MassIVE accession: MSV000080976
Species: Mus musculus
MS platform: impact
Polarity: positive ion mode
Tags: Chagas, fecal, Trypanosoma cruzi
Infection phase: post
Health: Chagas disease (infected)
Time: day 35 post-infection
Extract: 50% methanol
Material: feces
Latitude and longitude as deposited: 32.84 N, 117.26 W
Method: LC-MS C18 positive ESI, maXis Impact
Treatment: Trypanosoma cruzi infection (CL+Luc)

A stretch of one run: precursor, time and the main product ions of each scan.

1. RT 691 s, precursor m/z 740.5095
m/z 117.0946(5) 402.2614(5) 409.2720(5) 438.2910(6) 447.2952(5) 460.3034(6) 467.3101(5) 489.3242(5) 737.5023(6) 740.5104(100)

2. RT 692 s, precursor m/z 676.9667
m/z 87.0492(33) 117.0956(49) 438.2861(34) 439.2819(35) 555.3685(31) 674.4526(40) 674.7025(100) 674.9507(55) 675.2018(58) 675.4508(46)

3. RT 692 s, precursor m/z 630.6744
m/z 158.9668(6) 226.9548(13) 380.2553(4) 409.2647(6) 438.2911(4) 467.8211(4) 489.3173(5) 512.3278(4) 554.3760(4) 630.6738(100)

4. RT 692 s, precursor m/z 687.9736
m/z 117.0954(72) 175.1367(57) 447.2853(53) 667.4556(71) 670.2078(51) 670.4532(48) 679.4577(62) 685.4542(57) 685.7051(70) 686.4518(100)

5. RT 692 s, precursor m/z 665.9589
m/z 117.0955(26) 226.9537(23) 409.2673(22) 475.3085(25) 663.4438(53) 663.6944(100) 663.9497(91) 664.1951(41) 664.4489(30) 665.9593(74)

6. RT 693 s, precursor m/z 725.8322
m/z 380.2475(7) 409.2686(7) 438.2903(8) 447.2932(7) 467.3124(10) 679.4608(8) 706.1520(11) 706.4863(11) 706.8207(7) 725.8333(100)

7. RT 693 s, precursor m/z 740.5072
m/z 117.0950(4) 431.2811(6) 433.2810(4) 438.2910(4) 460.3028(5) 467.3111(5) 489.3243(4) 496.3341(4) 737.5021(5) 740.5090(100)

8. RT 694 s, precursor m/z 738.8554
m/z 117.0951(100) 175.1363(73) 409.2715(85) 431.2833(80) 438.2892(89) 447.2932(86) 460.3023(73) 496.3309(80) 679.4581(72) 723.4865(76)

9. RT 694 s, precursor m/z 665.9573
m/z 175.1373(48) 226.9540(47) 409.2705(47) 446.2882(49) 663.4456(100) 663.6948(97) 663.9432(73) 664.1906(52) 664.4488(52) 665.9509(94)

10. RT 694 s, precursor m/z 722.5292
m/z 409.2700(54) 438.2906(69) 447.2935(49) 467.3116(66) 496.3322(54) 505.3361(46) 525.3514(40) 621.4194(41) 679.4592(47) 720.8265(100)

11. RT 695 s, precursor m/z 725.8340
m/z 380.2477(6) 409.2694(8) 438.2899(10) 447.2953(8) 467.3119(9) 496.3324(8) 505.3364(6) 679.4617(6) 706.4861(6) 725.8339(100)

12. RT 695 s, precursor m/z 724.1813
m/z 389.2543(48) 409.2708(47) 438.2907(60) 447.2934(59) 467.3105(61) 496.3311(52) 679.4606(61) 720.8285(61) 721.1617(100) 721.4944(60)

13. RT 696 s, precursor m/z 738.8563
m/z 117.0952(86) 409.2687(76) 431.2810(75) 433.2793(79) 447.2938(92) 460.3042(83) 467.3118(79) 489.3250(100) 496.3309(79) 736.9907(74)

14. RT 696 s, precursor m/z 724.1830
m/z 389.2531(67) 409.2704(100) 438.2904(86) 447.2963(77) 467.3117(92) 496.3325(75) 505.3358(71) 563.3798(69) 679.4603(74) 721.1635(75)

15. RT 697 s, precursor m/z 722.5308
m/z 389.2538(66) 409.2705(82) 438.2908(100) 447.2953(77) 467.3110(94) 496.3327(87) 505.3372(73) 525.3535(73) 621.4196(69) 679.4609(72)

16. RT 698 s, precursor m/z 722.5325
m/z 389.2526(67) 409.2701(87) 438.2906(100) 447.2947(83) 467.3125(92) 496.3333(91) 505.3375(75) 525.3537(69) 621.4188(68) 679.4620(80)

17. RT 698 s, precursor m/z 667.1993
m/z 117.0950(6) 226.9551(5) 438.2910(6) 446.2912(6) 467.3131(7) 496.3302(7) 525.3516(7) 583.3973(5) 612.4139(5) 667.2000(100)

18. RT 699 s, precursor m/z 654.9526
m/z 395.2536(30) 424.2765(38) 453.2986(40) 467.3135(46) 598.4050(30) 651.4357(47) 652.4368(59) 652.6872(100) 652.9420(58) 653.4387(35)

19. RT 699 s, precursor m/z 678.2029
m/z 117.0960(9) 409.2661(8) 431.2819(7) 438.2891(9) 467.3082(8) 496.3289(9) 525.3516(7) 554.3736(7) 675.4562(7) 678.2036(100)

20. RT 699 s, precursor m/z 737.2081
m/z 117.0953(88) 409.2697(86) 431.2836(97) 438.2910(82) 447.2959(88) 460.3054(100) 467.3129(80) 489.3242(85) 496.3314(86) 679.4604(70)

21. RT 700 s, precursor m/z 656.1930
m/z 361.2212(4) 409.2703(6) 447.2910(4) 453.2959(4) 467.3129(4) 468.3006(4) 482.3181(4) 505.3357(4) 652.6878(5) 656.1927(100)

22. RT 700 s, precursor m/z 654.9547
m/z 117.0959(86) 175.1370(60) 402.2626(49) 438.2906(48) 496.3325(73) 511.3370(61) 554.8784(48) 652.4453(100) 652.6938(60) 652.9338(82)

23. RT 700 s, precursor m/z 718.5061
m/z 117.0956(84) 389.2545(82) 409.2702(100) 438.2914(95) 447.2956(97) 467.3142(97) 505.3388(92) 563.3797(78) 621.4212(82) 679.4626(88)

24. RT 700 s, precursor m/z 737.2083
m/z 117.0953(79) 409.2710(75) 431.2852(76) 438.2930(91) 460.3050(83) 467.3115(100) 489.3264(88) 496.3329(79) 621.4186(73) 679.4619(79)

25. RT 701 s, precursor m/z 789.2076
m/z 117.0969(6) 417.2664(4) 438.2903(4) 446.2893(4) 447.2938(4) 504.3304(5) 505.3367(4) 737.5073(4) 740.5091(4) 789.2108(100)

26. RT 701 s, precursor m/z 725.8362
m/z 389.2549(5) 409.2706(7) 438.2924(7) 447.2961(6) 467.3132(8) 496.3335(6) 505.3387(5) 525.3560(5) 679.4634(6) 725.8367(100)

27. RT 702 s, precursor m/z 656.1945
m/z 117.0964(6) 409.2724(4) 431.2853(4) 438.2900(4) 467.3132(5) 489.3218(4) 497.3285(4) 505.3264(4) 554.3730(4) 656.1942(100)

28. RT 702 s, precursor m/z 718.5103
m/z 117.0953(73) 389.2545(80) 409.2711(75) 438.2917(86) 447.2964(100) 467.3123(77) 496.3331(67) 505.3376(81) 621.4217(66) 679.4632(78)

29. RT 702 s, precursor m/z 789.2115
m/z 117.0958(4) 157.1277(4) 186.1289(3) 446.2879(4) 467.3116(4) 504.3295(5) 505.3365(3) 533.3503(3) 740.5159(3) 789.2108(100)

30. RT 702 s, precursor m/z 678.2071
m/z 175.1367(6) 389.2476(6) 433.2779(6) 438.2914(6) 467.3155(8) 496.3295(9) 496.8365(7) 607.3884(6) 675.4559(6) 678.2056(100)

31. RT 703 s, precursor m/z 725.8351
m/z 409.2702(7) 438.2914(7) 447.2952(6) 467.3123(8) 496.3322(7) 505.3364(5) 525.3524(5) 621.4209(6) 679.4615(6) 725.8349(100)

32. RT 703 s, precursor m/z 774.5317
m/z 117.0952(4) 453.2964(4) 467.3105(5) 482.3172(5) 725.4989(8) 725.8342(10) 726.1674(4) 726.5064(4) 737.5046(4) 774.5347(100)

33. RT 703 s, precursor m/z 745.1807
m/z 438.2918(11) 496.3340(11) 725.5009(74) 725.8350(89) 726.1704(47) 726.5039(24) 741.1801(12) 741.5128(27) 741.8499(16) 745.1823(100)

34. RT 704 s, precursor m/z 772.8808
m/z 117.0949(56) 175.1364(51) 453.2971(53) 467.3117(52) 511.3395(53) 725.4998(95) 725.8344(100) 726.1699(76) 769.5233(54) 769.8636(64)

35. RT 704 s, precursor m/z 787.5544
m/z 117.0960(100) 157.1262(68) 175.1366(64) 409.2702(61) 447.2949(63) 467.3089(57) 475.3087(62) 533.3486(60) 621.4237(59) 679.4561(61)

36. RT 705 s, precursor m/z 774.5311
m/z 117.0953(5) 424.2774(6) 438.2895(5) 467.3110(5) 496.3329(4) 725.4982(7) 725.8315(9) 726.1658(4) 737.5040(4) 774.5312(100)

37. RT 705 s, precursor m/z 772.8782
m/z 117.0960(59) 175.1374(52) 453.2946(55) 482.3146(42) 511.3354(51) 621.4185(49) 725.5010(70) 725.8326(100) 726.1713(53) 769.5187(45)

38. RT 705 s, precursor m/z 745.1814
m/z 409.2707(9) 438.2911(10) 467.3129(10) 725.4981(58) 725.8339(56) 726.1670(37) 726.5060(17) 741.1802(8) 741.5112(21) 745.1797(100)

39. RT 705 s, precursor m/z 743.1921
m/z 409.2707(3) 496.3311(3) 725.5010(13) 725.8342(13) 726.1686(6) 740.1747(79) 740.5089(100) 740.8433(68) 741.1772(36) 741.5123(13)

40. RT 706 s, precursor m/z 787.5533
m/z 117.0953(86) 175.1370(100) 233.1792(75) 438.2893(66) 447.2945(76) 467.3100(83) 475.3058(83) 496.3305(78) 505.3331(76) 679.4576(73)

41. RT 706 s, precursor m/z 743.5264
m/z 467.3098(6) 725.4972(22) 725.8321(21) 726.1668(13) 740.1733(69) 740.5082(100) 740.8427(69) 741.1762(34) 741.5103(14) 741.8444(5)

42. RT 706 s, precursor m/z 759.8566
m/z 117.0951(5) 438.2895(5) 460.3025(6) 467.3117(6) 496.3259(5) 505.3389(5) 740.1733(8) 740.5112(13) 740.8423(6) 759.8563(100)

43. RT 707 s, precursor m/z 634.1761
m/z 158.9657(9) 226.9553(24) 438.2818(4) 467.3172(4) 496.3306(3) 554.3707(4) 630.9245(4) 631.4026(12) 632.4070(4) 634.1778(100)

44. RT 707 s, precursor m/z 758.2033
m/z 117.0947(31) 175.1360(24) 438.2894(28) 740.1709(33) 740.5126(33) 754.8499(100) 755.1840(95) 755.5142(64) 755.8531(33) 756.4965(31)

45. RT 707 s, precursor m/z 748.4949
m/z 725.4991(29) 725.8337(36) 726.1678(26) 726.5007(12) 744.8458(72) 745.1810(100) 745.5150(76) 745.8494(42) 746.1806(17) 746.5185(6)

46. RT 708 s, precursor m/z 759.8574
m/z 117.0958(5) 431.2847(5) 438.2883(6) 460.3033(5) 489.3244(5) 496.3340(4) 740.1718(5) 740.5081(7) 740.8405(5) 759.8583(100)

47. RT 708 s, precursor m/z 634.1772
m/z 158.9678(5) 226.9561(20) 409.2672(4) 490.3139(4) 496.3301(4) 525.3513(3) 554.3771(3) 631.4048(7) 632.4066(6) 634.1782(100)

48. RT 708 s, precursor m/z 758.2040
m/z 117.0948(100) 409.2699(55) 431.2827(53) 438.2894(66) 467.3097(69) 489.3236(69) 737.5041(54) 754.8483(90) 755.1879(94) 755.5184(88)

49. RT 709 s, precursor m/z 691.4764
m/z 117.0951(26) 226.9569(23) 496.3324(23) 583.3925(23) 688.9605(59) 689.2082(79) 689.4579(100) 689.7117(27) 689.9659(24) 691.4676(32)

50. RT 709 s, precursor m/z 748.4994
m/z 725.5016(21) 725.8355(23) 726.1681(14) 726.5035(8) 744.8464(66) 745.1822(100) 745.5165(74) 745.8500(38) 746.1860(15) 746.5222(4)

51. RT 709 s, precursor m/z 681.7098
m/z 410.2633(6) 504.3318(7) 519.3439(6) 667.1942(8) 677.9459(9) 678.2041(23) 678.4538(23) 678.7066(20) 678.9586(13) 681.7099(100)

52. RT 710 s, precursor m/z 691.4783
m/z 157.1266(46) 439.2841(39) 467.3070(45) 496.8363(38) 612.4192(35) 613.4013(32) 688.9599(51) 689.2141(77) 689.4607(100) 689.7087(47)

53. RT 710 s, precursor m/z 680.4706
m/z 117.0954(24) 676.9632(16) 677.2177(21) 677.4072(78) 677.7119(17) 677.9550(75) 678.2048(100) 678.4518(87) 678.7075(56) 678.9544(20)

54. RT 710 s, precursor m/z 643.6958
m/z 409.2674(34) 438.2943(45) 467.3127(41) 496.3289(50) 525.3558(26) 554.3719(52) 640.4140(90) 640.9147(100) 641.4172(63) 641.9338(29)

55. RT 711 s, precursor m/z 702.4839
m/z 117.0960(43) 226.9543(100) 438.2825(37) 496.3377(36) 681.9639(69) 698.9488(38) 699.4628(66) 699.9747(61) 700.2213(36) 702.4881(46)

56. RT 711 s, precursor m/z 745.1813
m/z 409.2697(9) 438.2902(9) 447.2952(7) 467.3119(10) 496.3336(8) 679.4630(8) 725.4988(12) 725.8333(14) 726.1705(9) 745.1829(100)

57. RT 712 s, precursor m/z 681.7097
m/z 417.2603(5) 496.3289(5) 533.3496(6) 540.3551(5) 541.3461(4) 678.2062(16) 678.4527(19) 678.7080(8) 679.4412(4) 681.7098(100)

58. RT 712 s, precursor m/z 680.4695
m/z 175.1379(25) 381.2396(21) 439.2823(20) 677.2163(20) 677.4108(76) 677.9532(65) 678.2097(93) 678.4547(100) 678.7147(40) 678.9591(28)

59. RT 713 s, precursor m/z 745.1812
m/z 409.2696(8) 438.2913(9) 447.2954(6) 467.3112(9) 496.3323(9) 525.3550(6) 725.5020(7) 725.8342(7) 737.5035(6) 745.1824(100)

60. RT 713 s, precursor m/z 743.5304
m/z 409.2706(39) 438.2901(53) 447.2946(48) 467.3135(61) 496.3330(44) 679.4615(47) 737.5034(49) 740.1753(70) 740.5078(100) 740.8438(66)
